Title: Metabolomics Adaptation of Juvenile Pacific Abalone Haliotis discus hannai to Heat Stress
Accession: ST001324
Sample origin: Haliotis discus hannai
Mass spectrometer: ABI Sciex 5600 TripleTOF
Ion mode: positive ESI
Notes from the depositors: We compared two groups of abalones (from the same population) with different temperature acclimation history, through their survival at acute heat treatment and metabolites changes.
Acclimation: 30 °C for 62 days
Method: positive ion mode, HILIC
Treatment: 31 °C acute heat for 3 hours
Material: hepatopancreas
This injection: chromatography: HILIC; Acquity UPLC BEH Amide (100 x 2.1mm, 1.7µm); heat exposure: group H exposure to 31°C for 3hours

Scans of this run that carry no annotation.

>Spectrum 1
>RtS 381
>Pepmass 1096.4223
add_peak(1013.1306, 3)
add_peak(1081.4451, 100)
add_peak(1096.4137, 96)

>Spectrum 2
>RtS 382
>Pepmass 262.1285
add_peak(60.0835, 9)
add_peak(85.0326, 100)
add_peak(101.0262, 5)
add_peak(103.0418, 6)
add_peak(144.1055, 4)

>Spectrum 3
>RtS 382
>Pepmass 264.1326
add_peak(57.0383, 8)
add_peak(60.0835, 8)
add_peak(85.0326, 100)
add_peak(86.0346, 6)
add_peak(87.0385, 6)
add_peak(102.0102, 13)
add_peak(103.0404, 6)
add_peak(132.0703, 8)
add_peak(144.1038, 8)
add_peak(262.1270, 6)

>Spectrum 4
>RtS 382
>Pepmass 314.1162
add_peak(73.0489, 7)
add_peak(97.0298, 4)
add_peak(100.1158, 9)
add_peak(115.0330, 4)
add_peak(126.0285, 4)
add_peak(240.0979, 16)
add_peak(265.0175, 12)
add_peak(281.0514, 100)
add_peak(299.0586, 5)
add_peak(314.1184, 9)

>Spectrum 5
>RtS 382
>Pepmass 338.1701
add_peak(67.0543, 30)
add_peak(84.0841, 100)
add_peak(85.0676, 46)
add_peak(126.0916, 46)
add_peak(130.0866, 76)
add_peak(156.0592, 46)
add_peak(167.0839, 46)
add_peak(236.0325, 46)
add_peak(281.0538, 61)
add_peak(338.1675, 96)

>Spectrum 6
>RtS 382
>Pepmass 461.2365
add_peak(70.0689, 50)
add_peak(72.0841, 50)
add_peak(130.0898, 50)
add_peak(154.0470, 100)
add_peak(233.1119, 50)
add_peak(286.9909, 50)
add_peak(329.0560, 75)
add_peak(332.1579, 50)
add_peak(402.1960, 75)
add_peak(417.2481, 50)

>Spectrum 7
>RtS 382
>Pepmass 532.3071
add_peak(70.0677, 27)
add_peak(155.0865, 11)
add_peak(228.1121, 16)
add_peak(244.1298, 11)
add_peak(266.1213, 11)
add_peak(423.1996, 11)
add_peak(424.2004, 11)
add_peak(452.2071, 11)
add_peak(461.2194, 16)
add_peak(532.3118, 100)

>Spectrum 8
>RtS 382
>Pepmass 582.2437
add_peak(70.0677, 19)
add_peak(130.0978, 37)
add_peak(204.0904, 28)
add_peak(217.1180, 100)
add_peak(364.1593, 19)
add_peak(366.1464, 28)
add_peak(420.2042, 28)
add_peak(532.1627, 19)
add_peak(532.3248, 28)
add_peak(564.1819, 28)

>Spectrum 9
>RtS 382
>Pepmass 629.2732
add_peak(172.1017, 4)
add_peak(204.0863, 7)
add_peak(262.1270, 24)
add_peak(286.9861, 5)
add_peak(408.1843, 48)
add_peak(483.2011, 4)
add_peak(564.1719, 4)
add_peak(565.2304, 4)
add_peak(582.1906, 100)
add_peak(629.2696, 57)

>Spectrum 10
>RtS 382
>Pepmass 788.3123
add_peak(136.0664, 8)
add_peak(262.1361, 16)
add_peak(306.1205, 16)
add_peak(348.0638, 16)
add_peak(349.0712, 16)
add_peak(408.1928, 16)
add_peak(564.1885, 16)
add_peak(629.2802, 24)
add_peak(770.2385, 16)
add_peak(788.3027, 100)

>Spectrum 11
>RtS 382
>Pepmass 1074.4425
add_peak(173.0765, 3)
add_peak(191.0965, 3)
add_peak(307.1170, 3)
add_peak(564.2286, 3)
add_peak(756.2625, 3)
add_peak(762.8192, 3)
add_peak(788.2830, 14)
add_peak(788.4092, 7)
add_peak(1056.4427, 10)
add_peak(1074.4368, 100)

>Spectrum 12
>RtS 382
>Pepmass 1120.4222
add_peak(960.0933, 9)
add_peak(960.8772, 9)
add_peak(972.9636, 9)
add_peak(973.3801, 9)
add_peak(975.3627, 9)
add_peak(978.8680, 9)
add_peak(1056.4199, 32)
add_peak(1073.6493, 11)
add_peak(1074.4138, 100)
add_peak(1074.5566, 11)
